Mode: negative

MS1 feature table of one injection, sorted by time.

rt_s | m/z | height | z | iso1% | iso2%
751 | 134.895 | 5.1e0 | - | - | -
752 | 340.856 | 1.1e1 | - | - | -
752 | 125.928 | 8.1e0 | - | - | -
752 | 146.935 | 8.0e0 | - | - | -
752 | 190.887 | 6.8e0 | - | - | -
753 | 104.928 | 5.1e0 | - | - | -
755 | 143.903 | 1.1e1 | - | - | -
755 | 140.906 | 1.0e1 | - | - | -
756 | 154.948 | 4.1e0 | - | - | -
759 | 143.898 | 1.1e1 | - | - | -
759 | 250.148 | 8.2e0 | - | - | -
760 | 167.874 | 5.1e0 | - | - | -
761 | 118.927 | 5.8e0 | - | - | -
762 | 144.900 | 1.0e1 | - | - | -
762 | 637.141 | 7.1e0 | - | - | -
763 | 148.905 | 1.1e1 | - | - | -
763 | 187.892 | 5.1e0 | - | - | -
763 | 345.862 | 4.1e0 | - | - | -
765 | 102.933 | 8.1e0 | - | - | -
766 | 176.863 | 1.0e1 | - | - | -
766 | 154.951 | 6.3e0 | - | - | -
767 | 104.932 | 3.0e0 | - | - | -
769 | 127.934 | 1.0e1 | - | - | -
769 | 925.238 | 9.1e0 | - | - | -
769 | 325.183 | 4.1e0 | - | - | -
770 | 140.903 | 1.3e1 | - | - | -
770 | 265.149 | 7.1e0 | - | - | -
773 | 104.929 | 5.1e0 | - | - | -
774 | 176.866 | 9.7e0 | - | - | -
775 | 114.935 | 9.1e0 | - | - | -
777 | 142.894 | 9.1e0 | - | - | -
777 | 190.887 | 6.1e0 | - | - | -
780 | 146.901 | 1.2e1 | - | - | -
780 | 199.862 | 7.1e0 | - | - | -
781 | 113.928 | 9.1e0 | - | - | -
781 | 102.950 | 6.5e0 | - | - | -
781 | 418.791 | 4.1e0 | - | - | -
784 | 174.863 | 1.2e1 | - | - | -
785 | 340.866 | 1.5e1 | - | - | -
785 | 270.870 | 5.1e0 | - | - | -
787 | 158.897 | 1.1e1 | - | - | -
787 | 125.931 | 8.1e0 | - | - | -
788 | 344.860 | 9.1e0 | - | - | -
789 | 164.895 | 1.2e1 | - | - | -
790 | 137.013 | 1.2e1 | - | - | -
790 | 637.159 | 5.4e0 | - | - | -
790 | 353.200 | 5.1e0 | - | - | -
791 | 182.992 | 6.9e0 | - | - | -
792 | 486.293 | 1.1e1 | - | - | -
792 | 118.930 | 7.8e0 | - | - | -
793 | 562.971 | 4.1e0 | - | - | -
794 | 143.904 | 1.0e1 | - | - | -
797 | 146.899 | 1.3e1 | - | - | -
797 | 154.939 | 7.0e0 | - | - | -
798 | 190.895 | 5.8e0 | - | - | -
798 | 418.789 | 5.1e0 | - | - | -
800 | 270.869 | 8.1e0 | - | - | -
803 | 114.935 | 1.0e1 | - | - | -
804 | 342.857 | 1.3e1 | - | - | -
807 | 344.858 | 1.1e1 | - | - | -
808 | 112.990 | 1.3e1 | - | - | -
808 | 125.930 | 1.0e1 | - | - | -
808 | 158.898 | 8.8e0 | - | - | -
808 | 429.799 | 4.1e0 | - | - | -
809 | 164.893 | 1.2e1 | - | - | -
809 | 325.188 | 4.1e0 | - | - | -
811 | 127.932 | 7.1e0 | - | - | -
813 | 146.897 | 1.1e1 | - | - | -
813 | 146.926 | 9.1e0 | - | - | -
813 | 199.855 | 8.1e0 | - | - | -
815 | 518.977 | 8.1e0 | - | - | -
816 | 158.894 | 1.0e1 | - | - | -
816 | 113.931 | 5.1e0 | - | - | -
817 | 325.181 | 6.1e0 | - | - | -
817 | 337.207 | 3.0e0 | - | - | -
818 | 137.012 | 1.1e1 | - | - | -
819 | 142.899 | 5.1e0 | - | - | -
820 | 143.901 | 1.0e1 | - | - | -
821 | 199.858 | 6.1e0 | - | - | -
822 | 161.899 | 1.3e1 | - | - | -
822 | 134.893 | 6.1e0 | - | - | -
823 | 298.803 | 4.1e0 | - | - | -
825 | 184.887 | 4.1e0 | - | - | -
826 | 637.164 | 1.0e1 | - | - | -
827 | 297.248 | 8.1e0 | - | - | -
827 | 368.979 | 6.1e0 | - | - | -
828 | 101.934 | 1.0e1 | - | - | -
832 | 164.900 | 1.4e1 | - | - | -
835 | 125.929 | 1.1e1 | - | - | -
835 | 175.887 | 3.0e0 | - | - | -
836 | 490.780 | 8.1e0 | - | - | -
839 | 129.933 | 9.5e0 | - | - | -
839 | 182.991 | 6.1e0 | - | - | -
840 | 340.864 | 1.1e1 | - | - | -
840 | 1228.275 | 5.1e0 | - | - | -
841 | 518.968 | 1.0e1 | - | - | -
841 | 429.288 | 5.1e0 | - | - | -
842 | 311.165 | 9.1e0 | - | - | -
843 | 123.902 | 5.2e0 | - | - | -
844 | 146.896 | 7.1e0 | - | - | -
844 | 490.802 | 6.1e0 | - | - | -
846 | 137.012 | 9.1e0 | - | - | -
847 | 146.902 | 8.9e0 | - | - | -
847 | 715.209 | 8.3e0 | - | - | -
848 | 164.893 | 1.3e1 | - | - | -
848 | 125.932 | 1.0e1 | - | - | -
849 | 169.884 | 6.1e0 | - | - | -
851 | 714.198 | 9.3e0 | - | - | -
851 | 136.896 | 6.5e0 | - | - | -
853 | 102.938 | 1.0e1 | - | - | -
854 | 101.939 | 9.1e0 | - | - | -
854 | 518.971 | 8.1e0 | - | - | -
856 | 125.932 | 1.0e1 | - | - | -
856 | 715.200 | 5.1e0 | - | - | -
857 | 146.897 | 1.0e1 | - | - | -
857 | 297.243 | 7.9e0 | - | - | -
858 | 926.231 | 1.4e1 | - | - | -
858 | 178.853 | 5.1e0 | - | - | -
859 | 143.899 | 7.1e0 | - | - | -
861 | 137.010 | 6.1e0 | - | - | -
862 | 325.190 | 1.0e1 | - | - | -
867 | 127.932 | 6.1e0 | - | - | -
869 | 113.928 | 1.0e1 | - | - | -
869 | 593.159 | 5.1e0 | - | - | -
870 | 136.891 | 6.6e0 | - | - | -
872 | 101.930 | 7.1e0 | - | - | -
873 | 158.897 | 9.1e0 | - | - | -
874 | 161.891 | 1.0e1 | - | - | -
875 | 113.931 | 1.2e1 | - | - | -
875 | 101.940 | 7.4e0 | - | - | -
876 | 102.933 | 9.1e0 | - | - | -
877 | 125.930 | 1.3e1 | - | - | -
877 | 146.900 | 8.4e0 | - | - | -
877 | 129.938 | 6.1e0 | - | - | -
878 | 134.895 | 1.1e1 | - | - | -
879 | 655.440 | 7.1e0 | - | - | -
881 | 172.961 | 6.8e0 | - | - | -
882 | 114.937 | 1.2e1 | - | - | -
882 | 156.898 | 1.0e1 | - | - | -
882 | 123.906 | 6.9e0 | - | - | -
886 | 187.942 | 8.1e0 | - | - | -
886 | 637.139 | 7.5e0 | - | - | -
886 | 638.161 | 7.1e0 | - | - | -
888 | 182.989 | 1.4e1 | - | - | -
888 | 199.858 | 9.1e0 | - | - | -
889 | 127.929 | 8.1e0 | - | - | -
892 | 102.937 | 1.4e1 | - | - | -
893 | 161.896 | 1.3e1 | - | - | -
893 | 144.928 | 1.3e1 | - | - | -
894 | 159.899 | 1.4e1 | - | - | -
896 | 158.895 | 1.0e1 | - | - | -
899 | 101.937 | 1.4e1 | - | - | -
902 | 144.921 | 1.3e1 | - | - | -
907 | 134.898 | 1.4e1 | - | - | -
907 | 726.592 | 5.1e0 | - | - | -
909 | 123.905 | 9.1e0 | - | - | -
910 | 486.285 | 9.1e0 | - | - | -
910 | 1028.190 | 8.1e0 | - | - | -
913 | 169.878 | 9.7e0 | - | - | -
914 | 790.245 | 1.3e1 | - | - | -
915 | 199.851 | 1.2e1 | - | - | -
922 | 237.874 | 8.2e0 | - | - | -
923 | 827.196 | 1.3e1 | - | - | -
924 | 665.149 | 8.1e0 | - | - | -
929 | 161.895 | 1.2e1 | - | - | -
929 | 834.193 | 7.1e0 | - | - | -
930 | 293.180 | 1.4e1 | - | - | -
930 | 457.324 | 1.3e1 | - | - | -
930 | 947.226 | 1.2e1 | - | - | -
932 | 156.894 | 1.4e1 | - | - | -
934 | 234.877 | 8.1e0 | - | - | -
934 | 853.211 | 7.1e0 | - | - | -
935 | 326.191 | 9.2e0 | - | - | -
937 | 425.111 | 1.1e1 | - | - | -
938 | 599.384 | 1.1e1 | - | - | -
939 | 125.930 | 1.2e1 | - | - | -
939 | 123.903 | 7.1e0 | - | - | -
940 | 116.189 | 7.2e0 | - | - | -
940 | 1072.154 | 6.1e0 | - | - | -
941 | 593.177 | 1.3e1 | - | - | -
945 | 568.964 | 1.2e1 | - | - | -
946 | 116.187 | 1.0e1 | - | - | -
946 | 167.877 | 9.7e0 | - | - | -
948 | 1003.288 | 1.3e1 | - | - | -
948 | 742.202 | 5.1e0 | - | - | -
949 | 471.338 | 1.2e1 | - | - | -
949 | 169.881 | 1.0e1 | - | - | -
950 | 655.433 | 5.9e0 | - | - | -
951 | 368.984 | 1.0e1 | - | - | -
951 | 125.903 | 8.1e0 | - | - | -
951 | 853.200 | 7.1e0 | - | - | -
952 | 811.166 | 1.4e1 | - | - | -
956 | 159.896 | 1.4e1 | - | - | -
959 | 102.934 | 1.0e1 | - | - | -
959 | 140.902 | 4.1e0 | - | - | -
960 | 115.005 | 4.1e0 | - | - | -
962 | 201.860 | 1.4e1 | - | - | -
963 | 162.895 | 9.1e0 | - | - | -
963 | 184.856 | 6.1e0 | - | - | -
964 | 791.219 | 8.1e0 | - | - | -
964 | 113.993 | 6.8e0 | - | - | -
965 | 169.876 | 1.1e1 | - | - | -
965 | 154.948 | 1.1e1 | - | - | -
966 | 178.845 | 8.1e0 | - | - | -
967 | 125.929 | 9.1e0 | - | - | -
968 | 132.995 | 6.1e0 | - | - | -
968 | 941.231 | 4.1e0 | - | - | -
969 | 117.818 | 4.1e0 | - | - | -
971 | 167.881 | 8.1e0 | - | - | -
972 | 1002.274 | 1.2e1 | - | - | -
972 | 216.853 | 1.1e1 | - | - | -
974 | 136.894 | 1.1e1 | - | - | -
974 | 222.837 | 1.0e1 | - | - | -
975 | 927.251 | 1.5e1 | - | - | -
975 | 117.576 | 4.1e0 | - | - | -
976 | 118.932 | 1.1e1 | - | - | -
976 | 116.548 | 5.1e0 | - | - | -
977 | 236.819 | 7.1e0 | - | - | -
977 | 135.900 | 6.1e0 | - | - | -
979 | 222.848 | 8.0e0 | - | - | -
979 | 218.828 | 5.9e0 | - | - | -
979 | 156.900 | 5.1e0 | - | - | -
982 | 162.896 | 5.1e0 | - | - | -
982 | 101.056 | 3.0e0 | - | - | -
984 | 198.860 | 1.5e1 | - | - | -
985 | 154.949 | 6.1e0 | - | - | -
987 | 184.865 | 1.2e1 | - | - | -
988 | 339.204 | 6.1e0 | - | - | -
989 | 117.067 | 4.1e0 | - | - | -
990 | 125.934 | 7.1e0 | - | - | -
990 | 128.035 | 7.1e0 | - | - | -
990 | 927.269 | 7.1e0 | - | - | -
991 | 178.849 | 1.0e1 | - | - | -
991 | 218.824 | 9.1e0 | - | - | -
991 | 116.511 | 4.7e0 | - | - | -
992 | 118.991 | 6.1e0 | - | - | -
994 | 486.279 | 1.1e1 | - | - | -
994 | 299.261 | 8.1e0 | - | - | -
994 | 271.234 | 7.1e0 | - | - | -
994 | 117.781 | 4.1e0 | - | - | -
995 | 501.133 | 5.1e0 | - | - | -
995 | 144.882 | 4.1e0 | - | - | -
995 | 220.824 | 4.1e0 | - | - | -
996 | 156.894 | 5.1e0 | - | - | -
996 | 100.733 | 3.0e0 | - | - | -
996 | 141.125 | 2.0e0 | - | - | -
997 | 1001.279 | 7.1e0 | - | - | -
999 | 383.709 | 1.0e1 | - | - | -
1000 | 116.607 | 5.1e0 | - | - | -
1000 | 197.854 | 4.1e0 | - | - | -
1001 | 185.862 | 5.1e0 | - | - | -
1002 | 144.885 | 3.0e0 | - | - | -
1003 | 116.043 | 7.1e0 | - | - | -
1003 | 168.994 | 7.1e0 | - | - | -
1003 | 132.883 | 3.0e0 | - | - | -
1004 | 184.869 | 1.1e1 | - | - | -
1005 | 167.875 | 5.1e0 | - | - | -
1006 | 125.932 | 8.1e0 | - | - | -
1006 | 142.888 | 6.1e0 | - | - | -
1006 | 167.882 | 5.1e0 | - | - | -
1006 | 113.252 | 3.0e0 | - | - | -
1007 | 113.590 | 2.0e0 | - | - | -
1008 | 325.193 | 1.1e1 | - | - | -
1008 | 198.866 | 8.1e0 | - | - | -
1008 | 117.687 | 5.8e0 | - | - | -
1008 | 101.605 | 3.0e0 | - | - | -
1008 | 113.900 | 2.3e0 | - | - | -
1010 | 118.287 | 2.0e0 | - | - | -
1011 | 397.228 | 1.4e1 | - | - | -
1011 | 116.507 | 5.9e0 | - | - | -
1012 | 239.068 | 5.1e0 | - | - | -
1012 | 117.777 | 3.0e0 | - | - | -
1013 | 501.122 | 5.1e0 | - | - | -
1014 | 144.881 | 6.1e0 | - | - | -
1014 | 182.876 | 2.0e0 | - | - | -
1015 | 117.023 | 6.1e0 | - | - | -
1015 | 117.368 | 4.1e0 | - | - | -
1016 | 116.465 | 5.1e0 | - | - | -
1016 | 593.160 | 4.1e0 | - | - | -
1016 | 154.948 | 3.0e0 | - | - | -
1017 | 113.990 | 1.1e1 | - | - | -
1017 | 117.546 | 2.0e0 | - | - | -
1018 | 169.877 | 8.7e0 | - | - | -
1019 | 114.468 | 2.0e0 | - | - | -
1021 | 128.035 | 4.1e0 | - | - | -
1022 | 714.196 | 1.0e1 | - | - | -
1022 | 116.418 | 6.0e0 | - | - | -
1022 | 117.244 | 2.0e0 | - | - | -
1023 | 132.921 | 1.0e1 | - | - | -
1023 | 218.989 | 6.1e0 | - | - | -
1023 | 113.687 | 4.1e0 | - | - | -
1023 | 117.125 | 4.1e0 | - | - | -
1023 | 228.847 | 4.1e0 | - | - | -
1023 | 667.084 | 2.0e0 | - | - | -
1024 | 178.841 | 8.1e0 | - | - | -
1024 | 1071.170 | 4.1e0 | - | - | -
1025 | 325.189 | 1.3e1 | - | - | -
1025 | 145.051 | 3.0e0 | - | - | -
1025 | 118.327 | 2.0e0 | - | - | -
1025 | 188.996 | 2.0e0 | - | - | -
1025 | 125.903 | 2.0e0 | - | - | -
1026 | 116.096 | 1.5e1 | - | - | -
1026 | 160.890 | 4.1e0 | - | - | -
1026 | 137.031 | 2.0e0 | - | - | -
1027 | 118.932 | 1.3e1 | - | - | -
1027 | 265.144 | 6.1e0 | - | - | -
1027 | 142.893 | 6.1e0 | - | - | -
1027 | 157.087 | 3.0e0 | - | - | -
1027 | 114.987 | 2.0e0 | - | - | -
1028 | 125.933 | 5.0e0 | - | - | -
1028 | 166.996 | 4.1e0 | - | - | -
1028 | 116.382 | 4.1e0 | - | - | -
1028 | 115.006 | 3.0e0 | - | - | -
1028 | 114.174 | 2.0e0 | - | - | -
1029 | 451.351 | 1.2e1 | - | - | -
1029 | 397.222 | 9.1e0 | - | - | -
1029 | 294.189 | 7.1e0 | - | - | -
1029 | 101.035 | 3.0e0 | - | - | -
1029 | 118.006 | 3.0e0 | - | - | -
1029 | 330.989 | 3.0e0 | - | - | -
1030 | 168.994 | 1.3e1 | - | - | -
1030 | 167.882 | 8.6e0 | - | - | -
1030 | 115.832 | 3.0e0 | - | - | -
1030 | 145.051 | 3.0e0 | - | - | -
1031 | 132.993 | 9.6e0 | - | - | -
1031 | 117.694 | 4.1e0 | - | - | -
1031 | 101.852 | 3.0e0 | - | - | -
1032 | 518.967 | 6.1e0 | - | - | -
1032 | 100.535 | 3.0e0 | - | - | -
1034 | 114.936 | 1.1e1 | - | - | -
1034 | 118.929 | 9.1e0 | - | - | -
1034 | 213.813 | 3.0e0 | - | - | -
1035 | 716.218 | 3.0e0 | - | - | -
1036 | 166.992 | 9.1e0 | - | - | -
1036 | 1003.292 | 6.1e0 | - | - | -
1036 | 173.087 | 4.1e0 | - | - | -
1036 | 469.283 | 4.1e0 | - | - | -
1037 | 368.980 | 1.3e1 | - | - | -
1037 | 116.524 | 5.1e0 | - | - | -
1038 | 425.116 | 7.1e0 | - | - | -
1039 | 294.188 | 1.2e1 | - | - | -
1039 | 135.901 | 4.1e0 | - | - | -
1039 | 101.062 | 3.9e0 | - | - | -
1039 | 160.924 | 2.0e0 | - | - | -
1040 | 112.938 | 2.6e0 | - | - | -
1042 | 113.878 | 5.1e0 | - | - | -
1042 | 115.810 | 2.0e0 | - | - | -
1043 | 159.888 | 4.1e0 | - | - | -
1043 | 135.905 | 3.0e0 | - | - | -
1044 | 118.928 | 1.4e1 | - | - | -
1044 | 144.879 | 5.1e0 | - | - | -
1044 | 191.867 | 2.0e0 | - | - | -
1044 | 117.395 | 2.0e0 | - | - | -
1045 | 132.927 | 1.1e1 | - | - | -
1045 | 176.844 | 7.1e0 | - | - | -
1045 | 715.198 | 7.1e0 | - | - | -
1046 | 121.027 | 2.0e0 | - | - | -
1047 | 113.747 | 4.1e0 | - | - | -
1047 | 1214.326 | 2.0e0 | - | - | -
1048 | 199.856 | 1.3e1 | - | - | -
1049 | 132.992 | 1.4e1 | - | - | -
1049 | 128.038 | 5.1e0 | - | - | -
1050 | 115.007 | 8.1e0 | - | - | -
1050 | 425.116 | 8.1e0 | - | - | -
1050 | 501.141 | 5.1e0 | - | - | -
1051 | 638.167 | 7.1e0 | - | - | -
1051 | 135.921 | 6.1e0 | - | - | -
1051 | 1072.158 | 2.0e0 | - | - | -
1052 | 168.991 | 8.1e0 | - | - | -
1052 | 618.990 | 2.0e0 | - | - | -
1053 | 171.875 | 3.0e0 | - | - | -
1054 | 116.037 | 6.1e0 | - | - | -
1055 | 723.571 | 5.1e0 | - | - | -
1055 | 154.950 | 4.1e0 | - | - | -
1056 | 102.939 | 8.7e0 | - | - | -
1056 | 166.993 | 4.1e0 | - | - | -
1059 | 134.895 | 7.1e0 | - | - | -
1059 | 154.995 | 6.1e0 | - | - | -
1060 | 169.879 | 1.2e1 | - | - | -
1060 | 167.881 | 1.2e1 | - | - | -
1060 | 132.926 | 1.1e1 | - | - | -
1060 | 168.995 | 1.0e1 | - | - | -
1061 | 1001.256 | 6.1e0 | - | - | -
1062 | 428.970 | 1.3e1 | - | - | -
1062 | 354.926 | 1.2e1 | - | - | -
1063 | 401.931 | 1.4e1 | - | - | -
1064 | 944.823 | 1.4e1 | - | - | -
1066 | 140.981 | 8.0e0 | - | - | -
1078 | 118.945 | 1.4e1 | - | - | -
1081 | 898.419 | 1.4e1 | - | - | -
1082 | 553.625 | 1.5e1 | - | - | -
1086 | 530.684 | 1.2e1 | - | - | -
1090 | 391.698 | 1.2e1 | - | - | -
1094 | 635.560 | 9.3e0 | - | - | -
1094 | 502.602 | 8.5e0 | - | - | -
1096 | 257.835 | 1.2e1 | - | - | -
1096 | 681.621 | 1.1e1 | - | - | -
1096 | 658.673 | 9.5e0 | - | - | -
1097 | 786.517 | 1.2e1 | - | - | -
1097 | 636.567 | 1.1e1 | - | - | -
